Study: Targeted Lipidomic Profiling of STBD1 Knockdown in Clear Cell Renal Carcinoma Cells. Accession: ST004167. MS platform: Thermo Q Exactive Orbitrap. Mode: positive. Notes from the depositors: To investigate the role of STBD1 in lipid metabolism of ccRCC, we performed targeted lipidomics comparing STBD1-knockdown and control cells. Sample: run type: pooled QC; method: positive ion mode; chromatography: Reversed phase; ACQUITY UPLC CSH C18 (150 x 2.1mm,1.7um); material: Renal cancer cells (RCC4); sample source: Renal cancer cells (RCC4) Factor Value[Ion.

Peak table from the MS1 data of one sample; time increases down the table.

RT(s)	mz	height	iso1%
744	649.632	1.9e5	-
744	670.611	1.4e5	-
744	740.642	1.1e5	-
744	255.195	1.0e5	-
744	281.247	9.8e4	-
744	413.266	8.9e4	-
744	302.305	7.9e4	-
744	311.222	7.7e4	-
744	220.934	6.8e4	-
744	228.232	5.0e4	-
744	309.206	4.7e4	-
744	292.227	4.0e4	-
745	874.267	8.6e5	80
745	833.176	5.4e5	66
745	831.241	4.9e5	-
745	208.056	3.0e5	-
745	688.621	3.0e5	48
745	817.215	3.0e5	83
745	355.069	2.7e5	-
745	648.629	2.7e5	-
745	208.306	2.6e5	-
745	846.256	2.4e5	-
745	847.257	2.2e5	-
745	848.255	2.0e5	-
745	208.556	1.7e5	-
745	830.259	1.5e5	-
745	208.182	1.4e5	-
745	829.274	1.4e5	-
745	281.051	1.3e5	-
745	207.808	1.3e5	-
745	207.930	1.2e5	-
745	816.216	1.1e5	-
745	600.469	9.7e4	-
745	503.107	9.0e4	-
745	237.221	8.2e4	-
745	540.534	5.9e4	-
747	616.603	4.4e5	31
747	634.614	3.8e5	40
747	718.631	2.3e5	-
747	352.108	2.0e5	-
747	678.640	1.8e5	-
747	635.681	1.4e5	-
747	269.247	9.9e4	-
747	284.295	8.0e4	-
747	239.225	7.1e4	-
747	352.897	7.1e4	-
747	686.440	6.7e4	-
747	422.303	6.2e4	-
747	285.206	6.1e4	-
747	439.382	5.4e4	-
747	299.258	5.2e4	-
747	414.868	4.6e4	-
749	846.678	6.9e5	61
749	453.229	4.1e5	-
749	439.213	2.6e5	11
749	420.885	7.4e4	-
749	430.914	6.5e4	-
750	630.580	2.1e5	45
750	814.633	8.6e4	49
750	590.588	8.2e4	-
750	766.657	5.4e4	-
750	842.665	4.7e4	-
752	669.544	1.6e5	-
752	771.611	1.0e5	66
752	671.614	6.3e4	-
752	944.711	4.5e4	-
754	798.683	6.7e5	53
754	852.690	3.6e5	50
754	780.672	3.1e5	51
754	830.710	2.1e5	57
754	1022.749	1.4e5	69
754	1001.771	1.2e5	30
754	802.571	9.4e4	51
754	668.656	7.7e4	-
754	618.616	7.5e4	-
754	639.592	6.9e4	-
754	732.589	4.9e4	-
754	596.598	4.1e4	-
755	679.586	6.7e5	46
755	758.607	5.7e5	51
755	780.589	1.5e5	50
755	682.612	9.2e4	49
755	660.591	4.9e4	-
757	721.573	1.7e5	45
757	824.649	8.8e4	46
757	798.636	7.8e4	-
757	1081.709	5.6e4	62
757	716.619	5.5e4	-
757	797.627	4.8e4	-
757	810.600	4.5e4	-
758	956.741	7.4e5	62
758	577.518	5.8e5	36
758	632.635	5.5e5	47
758	1064.721	2.8e5	68
758	656.596	2.7e5	-
758	650.645	2.7e5	51
758	508.546	1.9e5	-
758	1054.692	1.8e5	62
758	1058.701	6.2e4	-
758	918.696	4.2e4	70
758	394.353	3.7e4	-
760	603.533	4.0e5	44
760	663.713	2.5e5	48
760	1175.059	1.7e5	-
760	634.614	9.4e4	-
760	537.523	7.1e4	-
760	706.605	4.4e4	-
762	802.669	5.3e5	47
762	1138.820	4.2e5	63
762	619.612	3.3e5	-
762	720.734	3.2e5	57
762	776.653	2.5e5	52
762	1160.801	2.4e5	63
762	1200.073	1.4e5	63
762	706.719	9.8e4	-
762	734.606	8.4e4	-
762	888.678	7.2e4	-
762	610.185	6.6e4	-
762	646.611	6.2e4	-
762	878.700	6.1e4	-
762	787.605	6.0e4	-
762	283.190	5.7e4	-
762	283.175	5.1e4	-
762	665.461	4.6e4	-
762	900.671	4.6e4	-
762	734.569	4.1e4	51
762	846.623	4.0e4	-
762	687.202	3.9e4	-
762	535.942	3.7e4	78
763	614.572	8.5e5	45
763	874.654	5.8e5	50
763	313.274	4.4e5	20
763	760.621	4.1e5	51
763	341.305	3.9e5	22
763	677.486	3.0e5	50
763	679.563	2.2e5	48
763	288.922	2.1e5	-
763	226.951	1.9e5	-
763	755.503	1.6e5	42
763	681.499	1.5e5	46
763	784.622	1.5e5	56
763	652.660	1.3e5	-
763	749.486	1.3e5	43
763	286.238	1.0e5	-
763	653.549	9.6e4	-
763	416.215	9.3e4	-
763	817.472	8.8e4	-
763	680.483	8.5e4	-
763	300.145	8.3e4	-
763	597.546	7.8e4	-
763	754.655	7.7e4	-
763	704.506	7.2e4	62
763	703.626	6.9e4	-
763	813.684	6.9e4	-
763	228.196	6.8e4	-
763	739.484	6.6e4	53
763	704.630	6.0e4	-
763	710.514	5.8e4	-
763	689.644	5.7e4	49
763	621.665	5.5e4	-
763	746.569	5.5e4	-
763	228.105	5.4e4	-
763	762.597	5.1e4	-
763	745.473	5.1e4	-
763	758.571	4.8e4	-
763	275.277	4.8e4	-
763	424.897	4.7e4	-
763	631.566	4.7e4	-
763	817.652	4.5e4	-
763	685.551	4.5e4	-
763	369.352	4.4e4	-
763	285.242	4.2e4	-
763	226.180	3.8e4	-
763	272.970	3.8e4	-
763	804.585	3.8e4	66
763	246.243	3.7e4	-
765	896.638	2.1e5	42
765	841.717	1.8e5	71
765	828.685	1.3e5	49
765	782.603	1.1e5	49
765	436.445	8.0e4	59
765	605.552	7.6e4	-
765	663.535	6.2e4	-
765	863.699	5.3e4	52
765	726.624	5.1e4	-
765	747.611	3.9e4	-
766	1242.083	3.2e5	86
766	721.596	3.2e5	46
766	640.588	2.1e5	46
766	629.548	8.9e4	33
766	918.618	7.1e4	-
766	362.926	6.4e4	-
766	681.604	5.6e4	-
766	754.618	4.2e4	-
768	671.559	8.8e5	45
768	876.654	1.3e5	43
768	893.634	1.2e5	36
768	666.604	1.0e5	44
768	339.289	7.7e4	-
768	893.681	7.5e4	-
768	680.590	6.1e4	-
768	850.670	6.0e4	-
768	871.883	5.6e4	49
768	703.503	4.7e4	-
768	889.681	4.5e4	-
768	810.681	3.7e4	-
770	870.696	7.4e5	56
770	838.687	4.2e5	28
770	661.517	4.0e5	49
770	658.612	2.1e5	37
770	1268.099	1.6e5	74
770	636.630	1.4e5	50
770	905.671	1.3e5	54
770	713.531	1.1e5	41
770	920.710	8.9e4	64
770	687.536	6.0e4	42
770	784.664	4.9e4	-
770	350.267	4.3e4	-
771	848.694	1.9e5	56
771	772.275	1.9e5	71
771	818.664	9.4e4	71
771	826.715	8.3e4	-
773	892.678	1.2e5	-
773	866.662	8.2e4	59
773	973.658	4.4e4	53
774	822.679	6.2e5	48
774	800.699	2.2e5	49
774	655.688	1.2e5	52
774	717.647	8.8e4	-
774	786.637	4.8e4	-
776	846.257	1.5e5	-
776	894.692	5.8e4	66
778	686.585	7.1e5	45
778	844.681	5.0e5	54
778	732.648	2.8e5	49
778	872.702	1.3e5	25
778	702.637	9.6e4	-
778	647.646	8.5e4	-
778	662.644	7.6e4	62
779	749.750	7.5e5	42
779	976.767	7.5e5	59
779	692.667	7.1e5	48
779	998.749	5.7e5	62
779	838.716	5.1e5	67
779	735.734	5.0e5	47
779	706.683	3.6e5	44
779	820.703	2.6e5	53
779	652.661	2.3e5	40
779	721.718	1.6e5	-
779	654.616	1.5e5	44
779	679.585	1.4e5	-
779	773.656	1.0e5	-
779	612.608	1.0e5	54
779	705.601	9.0e4	67
779	1508.319	5.9e4	-
779	732.746	5.3e4	71
779	237.185	4.5e4	-
779	730.570	3.7e4	-
781	1292.219	6.3e5	92
781	872.611	7.4e4	61
781	473.265	6.0e4	-
781	654.639	5.4e4	-
781	719.742	4.6e4	-
783	828.648	7.6e5	53
783	1482.302	4.5e5	95
783	607.622	1.8e5	-
783	723.734	1.7e5	48
783	636.629	1.5e5	-
783	660.570	1.3e5	43
783	264.268	1.2e5	-
783	459.249	7.9e4	-
783	502.316	5.9e4	-
783	474.285	5.5e4	-
783	919.655	5.1e4	77
783	1028.613	4.6e4	-
783	551.504	4.5e4	-
783	267.232	3.7e4	-
784	856.735	6.5e5	-
784	666.651	4.7e5	49
784	902.665	4.4e5	45
784	913.818	3.5e5	65
784	680.666	2.5e5	-
784	896.711	2.4e5	59
784	709.718	2.4e5	39
784	892.638	2.4e5	54
784	899.803	2.1e5	-
784	896.648	1.8e5	-
784	614.624	1.7e5	60
784	679.719	1.6e5	58
784	745.766	1.5e5	56
784	208.666	1.1e5	-
784	661.613	6.3e4	-
784	782.569	5.9e4	-
784	488.301	5.8e4	-
784	384.334	5.0e4	-
784	428.385	4.9e4	-
784	527.435	4.3e4	-
784	791.566	4.0e4	-
786	696.627	2.3e5	46
786	824.615	1.8e5	56
786	656.634	9.9e4	55
786	1038.642	7.4e4	-
786	665.692	7.0e4	-
786	554.588	5.9e4	-
786	677.728	5.6e4	-
786	523.601	5.2e4	-
786	954.634	5.1e4	-
786	584.473	4.3e4	-
786	313.237	3.8e4	-
786	571.462	3.8e4	-
786	330.336	3.7e4	-
786	358.368	3.7e4	-
787	684.651	1.1e5	-
787	846.596	1.0e5	-
787	907.648	9.2e4	61
787	773.625	6.6e4	-
790	686.585	2.1e5	-
790	807.541	1.0e5	-
792	811.785	2.6e5	68
792	750.560	2.4e5	-
792	621.702	1.8e5	-
792	483.409	8.2e4	-
792	776.808	7.0e4	-
792	840.702	6.8e4	-
792	314.269	6.5e4	-
792	440.217	6.3e4	-
792	249.185	4.6e4	-
792	265.003	4.4e4	-
792	227.200	4.4e4	-
794	907.186	5.2e5	-
794	905.261	4.5e5	-
794	891.233	4.5e5	68
794	429.088	3.2e5	36
794	920.273	3.0e5	76
794	226.811	2.8e5	-
794	226.561	2.3e5	-
794	227.061	1.6e5	-
794	355.070	1.6e5	-
794	468.390	1.3e5	50
794	226.440	1.3e5	-
794	267.195	1.2e5	-
794	903.295	1.1e5	-
794	226.434	1.1e5	-
794	409.932	1.0e5	60
794	230.248	1.0e5	-
794	226.686	8.7e4	-
794	298.246	7.5e4	-
794	536.166	7.4e4	-
794	488.395	6.4e4	-
794	276.196	5.6e4	-
794	277.216	5.6e4	-
794	271.190	5.0e4	-
795	817.716	5.0e5	53
795	658.510	8.8e4	-
795	283.227	7.9e4	-
795	209.153	7.1e4	-
795	414.270	4.6e4	-
795	269.175	4.2e4	-
797	659.559	7.5e4	-
798	594.675	4.9e4	-
798	850.630	3.7e4	-
800	862.712	4.0e5	60
800	695.683	5.6e4	-
800	678.676	5.4e4	-
801	840.732	1.8e5	54
801	688.601	1.8e5	-
801	632.635	5.1e4	-
801	818.856	4.4e4	56
801	761.222	4.1e4	-
801	775.638	4.0e4	-
803	773.628	1.9e5	-
803	848.696	1.6e5	66
803	768.672	1.3e5	47
803	884.712	7.0e4	60
803	829.720	4.0e4	-
805	652.661	8.8e5	45
805	852.670	2.7e5	52
805	904.684	1.6e5	59
805	894.655	1.3e5	62
805	662.587	5.7e4	-
806	921.667	1.0e5	55
808	716.654	1.7e5	50
808	676.662	1.5e5	38
808	932.755	9.4e4	-
808	746.665	9.1e4	54
808	706.672	6.5e4	60
809	684.628	5.6e5	43
809	691.745	3.9e5	48
809	662.646	2.1e5	39
809	644.636	1.8e5	43
809	536.578	6.9e4	-
809	799.643	3.7e4	-
811	668.657	1.4e5	51
811	690.639	1.3e5	39
811	807.544	6.9e4	54
811	842.665	4.2e4	61
813	808.704	1.2e5	49
813	829.690	8.9e4	-
813	958.771	6.3e4	77
813	815.704	5.8e4	-
